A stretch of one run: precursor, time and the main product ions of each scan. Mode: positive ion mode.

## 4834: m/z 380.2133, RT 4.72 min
210.151=7
266.180=91
380.212=100

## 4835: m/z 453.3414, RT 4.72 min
100.118=2
209.166=7
210.151=11
226.189=5
227.175=2
266.187=7
326.283=3
328.060=2
336.226=7
380.218=8
435.325=39
453.340=100

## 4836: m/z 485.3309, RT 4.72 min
100.114=5
114.094=52
128.072=4
209.164=7
210.147=63
227.175=23
228.158=29
241.155=4
242.140=18
244.202=31
336.226=19
337.206=60
340.261=8
341.244=33
354.236=35
355.223=30
358.267=23
435.334=5
453.343=17
467.320=33
468.301=47
485.331=100

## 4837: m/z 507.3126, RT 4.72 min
210.151=1
337.211=1
468.305=1
485.328=1
507.310=100

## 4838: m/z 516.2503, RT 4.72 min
202.065=3
472.260=2
507.310=21
516.246=100

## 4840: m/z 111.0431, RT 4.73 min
41.040=33
42.039=29
53.042=29
55.058=100
56.055=29
65.044=33
66.035=29
67.055=29
70.068=67
77.044=29
81.045=33
82.060=33
95.062=33
96.070=29

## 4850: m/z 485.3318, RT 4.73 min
114.093=62
182.157=4
209.166=6
210.151=93
227.175=24
228.163=21
242.142=19
244.200=33
336.227=23
337.206=66
340.256=14
341.236=25
354.241=39
355.220=40
358.265=34
394.232=20
450.293=5
467.314=31
468.302=47
485.331=100

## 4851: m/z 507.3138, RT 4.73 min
210.149=1
336.224=1
337.206=1
354.236=1
355.218=1
358.278=1
467.326=1
468.308=1
485.322=2
505.738=1
507.310=100

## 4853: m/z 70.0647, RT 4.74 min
41.040=67
42.039=100
43.058=33
44.063=29
53.045=33
68.054=67

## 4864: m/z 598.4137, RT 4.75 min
95.063=3
100.974=2
118.094=2
128.073=3
141.052=3
182.151=2
184.074=2
210.153=4
227.173=4
228.165=2
244.204=2
337.206=9
354.236=6
355.212=4
453.340=4
454.328=5
471.354=4
562.374=2
563.370=4
580.391=24
581.383=14
598.414=100

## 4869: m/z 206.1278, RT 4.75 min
60.083=9
85.031=100
86.034=8
87.036=9

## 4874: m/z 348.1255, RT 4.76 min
98.988=39
114.076=7
118.085=14
135.035=14
140.072=7
152.056=100
167.962=7
180.118=6
181.121=6
183.080=6
187.021=6
188.130=6
189.137=6
195.154=6
196.056=7
200.095=6
201.008=6
202.060=6
203.114=6
256.087=7
303.155=7
348.124=78

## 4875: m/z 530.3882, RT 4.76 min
130.094=4
210.143=4
227.175=6
228.163=4
242.136=8
244.206=4
280.041=4
337.204=6
341.234=6
348.113=4
354.257=6
355.226=8
358.257=4
467.320=10
468.295=15
485.328=100
486.328=6

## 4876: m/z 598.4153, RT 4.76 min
210.155=5
227.177=4
228.156=7
244.200=4
336.232=3
337.214=5
348.121=3
353.258=3
354.236=7
355.226=5
357.209=4
452.353=3
453.343=6
454.322=6
467.314=4
468.314=3
471.347=5
485.347=5
563.384=4
580.394=19
581.390=22
598.410=100

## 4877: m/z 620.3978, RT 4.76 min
133.098=7
184.077=7
243.103=14
251.035=7
336.232=7
337.165=7
354.244=14
355.231=7
388.209=7
430.215=7
453.325=7
454.346=7
471.341=7
473.323=6
475.469=6
563.374=14
576.177=7
580.401=66
581.380=14
598.262=7
598.414=100
618.469=14

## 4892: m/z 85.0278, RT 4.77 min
41.044=100
42.046=100
45.990=86
48.971=86
55.025=86
57.036=86
68.059=86
69.035=86

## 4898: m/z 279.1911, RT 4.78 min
57.073=13
98.977=50
118.087=12
149.023=100
162.113=23
201.044=5

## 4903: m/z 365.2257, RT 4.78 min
60.083=9
85.034=48
118.088=7
145.055=9
163.978=7
204.126=100
268.128=4

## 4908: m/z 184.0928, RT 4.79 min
80.053=16
82.065=30
83.000=100
94.067=8
95.051=8
97.028=16
101.012=38
109.079=8
110.083=8
111.004=60
124.028=8
126.038=8
127.032=8
128.041=12
136.037=8
137.015=20
138.027=51
140.047=8
151.034=16
154.050=8
168.064=12
169.062=22

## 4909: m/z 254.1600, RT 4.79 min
59.052=6
70.069=9
73.048=12
97.028=6
98.062=14
125.073=9
147.069=6
155.043=6
167.122=30
194.133=12
195.113=100
254.157=6

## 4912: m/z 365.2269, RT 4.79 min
60.082=6
85.031=34
112.092=6
130.099=4
145.050=11
156.966=4
162.119=11
199.015=4
204.122=100
347.199=4

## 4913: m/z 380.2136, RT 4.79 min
72.084=6
85.031=16
89.064=6
118.084=6
204.126=10
263.131=6
266.187=100
365.125=6

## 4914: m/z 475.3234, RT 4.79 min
118.087=1
162.115=1
169.992=1
249.159=1
266.192=1
380.224=2
475.322=100

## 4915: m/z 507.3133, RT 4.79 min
345.026=6
475.319=100

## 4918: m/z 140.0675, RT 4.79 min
53.005=21
54.037=21
54.991=50
70.043=21
71.063=21
71.955=25
72.893=21
81.045=25
92.054=50
94.065=25
95.066=21
96.087=25
97.061=25
98.076=25
98.980=100
112.102=21

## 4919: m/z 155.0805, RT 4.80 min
81.048=65
82.068=6
109.079=100
137.071=10

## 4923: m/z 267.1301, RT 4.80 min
70.065=3
85.034=6
94.068=3
98.073=3
110.060=3
112.086=6
130.101=3
134.053=3
137.045=6
138.057=13
146.923=3
150.051=3
153.103=10
162.058=3
167.122=3
168.059=3
178.072=39
179.078=3
195.115=16
250.089=22
254.164=6
267.128=100

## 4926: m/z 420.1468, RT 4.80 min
116.033=1
118.068=1
127.032=1
147.081=1
148.003=3
149.029=1
162.117=3
169.984=11
175.123=4
185.032=1
193.132=1
201.130=3
207.155=4
217.072=3
226.073=4
235.146=4
244.081=10
294.992=11
319.106=3
402.131=6
409.235=8
420.143=100

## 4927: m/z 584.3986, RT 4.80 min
89.064=9
113.080=9
118.093=9
130.101=9
133.090=18
196.133=18
244.211=18
319.101=18
323.196=26
337.212=26
341.213=26
354.244=26
355.223=18
371.216=18
385.279=18
420.152=44
454.316=18
457.328=18
548.379=18
549.353=26
566.386=100
567.363=48

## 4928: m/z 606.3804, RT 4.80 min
118.090=11
159.066=21
244.184=11
323.188=11
341.210=11
457.316=11
466.184=9
467.220=9
468.998=9
474.192=9
478.179=9
483.281=9
484.502=9
489.299=21
492.347=11
549.366=21
566.400=32
567.370=21
570.356=11
584.389=100
589.301=11
604.490=11

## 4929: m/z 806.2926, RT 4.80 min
563.217=8
587.212=7
588.231=8
589.243=13
606.374=17
788.278=100
806.288=60

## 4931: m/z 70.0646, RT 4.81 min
41.041=21
42.040=25
42.783=21
43.057=100
44.055=25
53.042=21
68.046=25
68.406=21

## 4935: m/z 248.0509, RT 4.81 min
85.031=100
118.088=7
127.035=34

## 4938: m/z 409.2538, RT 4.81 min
70.069=6
112.089=5
114.100=4
158.095=5
169.137=4
175.118=52
207.147=51
213.123=4
217.132=4
235.144=65
236.170=4
239.151=6
252.174=5
253.152=4
265.148=4
349.220=12
391.238=6
392.223=30
394.229=21
409.252=100

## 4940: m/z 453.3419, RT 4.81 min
100.113=2
209.162=9
210.149=8
226.195=5
326.278=4
336.227=8
417.319=1
435.325=35
453.340=100

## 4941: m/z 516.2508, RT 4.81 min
141.050=1
202.068=1
219.014=1
336.227=1
350.151=1
435.331=3
453.337=7
471.296=1
472.248=2
485.322=1
499.224=1
516.246=100

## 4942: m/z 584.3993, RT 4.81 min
516.246=100
566.386=18
567.360=7

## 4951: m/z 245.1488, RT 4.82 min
100.079=100
101.060=8
111.047=8
200.129=13

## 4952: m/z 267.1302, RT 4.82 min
55.058=2
57.072=5
58.062=2
69.074=2
70.071=2
80.051=2
82.073=3
83.051=3
95.085=3
100.076=37
111.047=6
118.085=3
138.055=3
150.051=3
153.101=5
161.049=3
178.072=8
200.135=8
204.088=3
249.119=3
250.094=5
267.131=100

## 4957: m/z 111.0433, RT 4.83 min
42.037=43
43.021=50
53.040=100
54.037=50
55.063=100
56.055=43
57.975=43
65.043=100
66.034=43
70.070=43
78.054=43
81.049=50
82.055=100
83.031=50
96.077=43
109.049=43

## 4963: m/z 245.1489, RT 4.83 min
82.067=5
100.079=100
101.060=7
111.047=7
200.127=12

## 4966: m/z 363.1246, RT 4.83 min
217.072=17
259.076=4
345.118=1
363.127=100

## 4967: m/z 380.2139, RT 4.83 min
217.070=19
259.082=7
266.183=55
363.130=100
380.213=72

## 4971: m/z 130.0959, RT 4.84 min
70.069=100
84.084=16

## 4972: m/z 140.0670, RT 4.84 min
42.035=4
53.006=8
54.990=8
56.053=4
56.967=4
58.052=4
70.068=100
71.053=4
71.956=4
81.049=12
84.083=17
94.070=8
96.080=28
98.075=17
98.976=21
122.045=4
123.075=4
130.064=8
140.070=4

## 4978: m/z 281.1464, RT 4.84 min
70.068=1
80.049=1
109.076=1
110.085=2
118.088=2
123.096=1
137.083=2
138.055=1
149.023=1
150.029=1
151.034=1
153.103=1
161.084=2
163.027=1
179.095=2
194.035=1
206.088=1
221.166=1
239.177=11
248.986=2
265.022=2
281.145=100

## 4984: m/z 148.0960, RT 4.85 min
70.069=100

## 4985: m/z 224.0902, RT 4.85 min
57.041=7
59.052=7
80.056=10
84.084=7
85.031=100
102.097=7
122.025=7
133.018=7
147.064=10
149.049=10
208.038=10

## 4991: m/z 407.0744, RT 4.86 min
70.068=67
116.072=67
118.093=33
148.044=33
149.022=33
157.038=33
229.049=33
245.075=67
263.135=33
266.174=33
267.160=29
271.170=29
276.081=67
292.060=33
294.177=33
331.090=33
362.191=33
373.103=33
389.206=100
390.191=33
391.102=100
391.210=33

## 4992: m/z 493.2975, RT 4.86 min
116.068=1
118.087=1
263.056=8
332.227=1
376.212=2
378.130=1
407.213=1
491.795=1
493.292=100

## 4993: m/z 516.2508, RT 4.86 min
202.068=1
471.320=1
472.254=1
493.295=3
514.670=1
516.249=100

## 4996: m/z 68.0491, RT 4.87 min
41.044=100
41.497=29
42.039=33
59.054=29
65.043=29

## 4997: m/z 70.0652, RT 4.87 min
41.041=8
42.036=2
43.057=15
44.052=1
53.041=3
54.034=1
68.051=9
70.068=100

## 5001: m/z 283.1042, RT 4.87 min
59.051=50
60.082=43
69.049=50
70.068=50
73.049=43
81.049=43
84.083=50
100.078=50
102.972=50
116.068=50
137.063=50
138.024=50
151.084=50
154.008=50
178.046=50
207.032=100
237.117=50
247.123=50
250.979=50
266.174=50
267.009=100
269.121=50

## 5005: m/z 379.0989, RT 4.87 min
40.962=5
70.072=5
116.066=5
137.071=11
143.034=5
147.021=5
155.088=5
159.082=5
166.139=5
174.089=5
178.085=5
198.059=5
199.066=5
217.074=11
233.125=5
259.080=5
263.058=5
264.062=11
361.039=5
361.162=11
363.130=100
364.003=5

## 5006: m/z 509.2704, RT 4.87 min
140.067=4
157.044=4
201.114=2
203.074=2
214.035=2
263.108=2
271.999=2
279.031=16
308.125=2
329.094=2
347.938=2
379.095=7
394.229=2
395.226=2
409.224=4
448.994=2
473.134=2
479.304=2
491.057=2
491.200=2
507.699=2
509.271=100

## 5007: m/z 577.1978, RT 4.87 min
116.074=3
279.029=1
289.137=1
397.083=1
404.176=1
410.188=1
414.053=1
416.054=1
416.966=1
418.121=1
425.173=3
430.101=1
433.088=1
436.138=1
443.064=1
443.186=1
453.172=1
456.205=1
460.178=1
509.265=9
518.212=1
577.193=100

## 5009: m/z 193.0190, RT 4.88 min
45.037=7
68.054=7
73.031=20
90.921=11
100.940=18
102.956=18
104.971=73
106.951=7
119.999=100
121.003=31
144.970=14
162.981=18

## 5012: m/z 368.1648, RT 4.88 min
97.031=7
101.061=7
118.087=7
136.063=100
207.096=7
235.088=7
253.101=46
271.116=11

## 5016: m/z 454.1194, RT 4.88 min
70.066=18
116.074=100
210.143=9
299.192=6
327.281=6
337.227=7
436.331=45

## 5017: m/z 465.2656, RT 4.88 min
70.068=12
97.013=12
116.074=46
127.035=12
149.020=12
156.057=12
173.093=12
191.981=23
197.093=12
203.136=12
204.032=23
210.159=12
231.123=12
252.047=35
284.084=80
285.032=23
302.094=46
337.219=23
344.019=23
436.328=46
454.193=23
454.334=100

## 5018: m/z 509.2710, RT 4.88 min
46.069=2
113.071=1
114.066=1
116.071=1
120.082=1
156.052=2
231.078=2
241.100=2
279.043=2
302.087=2
317.126=2
366.114=2
392.223=2
394.014=2
421.152=2
447.197=2
465.154=2
465.263=5
491.169=2
491.287=2
492.209=2
509.265=100

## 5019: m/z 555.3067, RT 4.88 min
85.031=12
144.100=6
156.047=12
160.082=6
176.874=6
297.079=6
355.181=6
356.047=6
357.207=12
372.088=5
372.216=5
373.920=5
402.255=6
424.284=6
430.119=6
468.265=12
478.225=6
493.201=6
509.265=31
537.199=6
537.313=6
555.301=100

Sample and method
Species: Haliotis discus hannai
Instrument: ABI Sciex 5600 TripleTOF
Run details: material: hepatopancreas; acclimation: 30 °C for 62 days; treatment: 31 °C acute heat for 3 hours; method: positive ion mode, HILIC; heat exposure: group H exposure to 31°C for 3hours; chromatography: HILIC; Acquity UPLC BEH Amide (100 x 2.1mm, 1.7µm)
Dataset: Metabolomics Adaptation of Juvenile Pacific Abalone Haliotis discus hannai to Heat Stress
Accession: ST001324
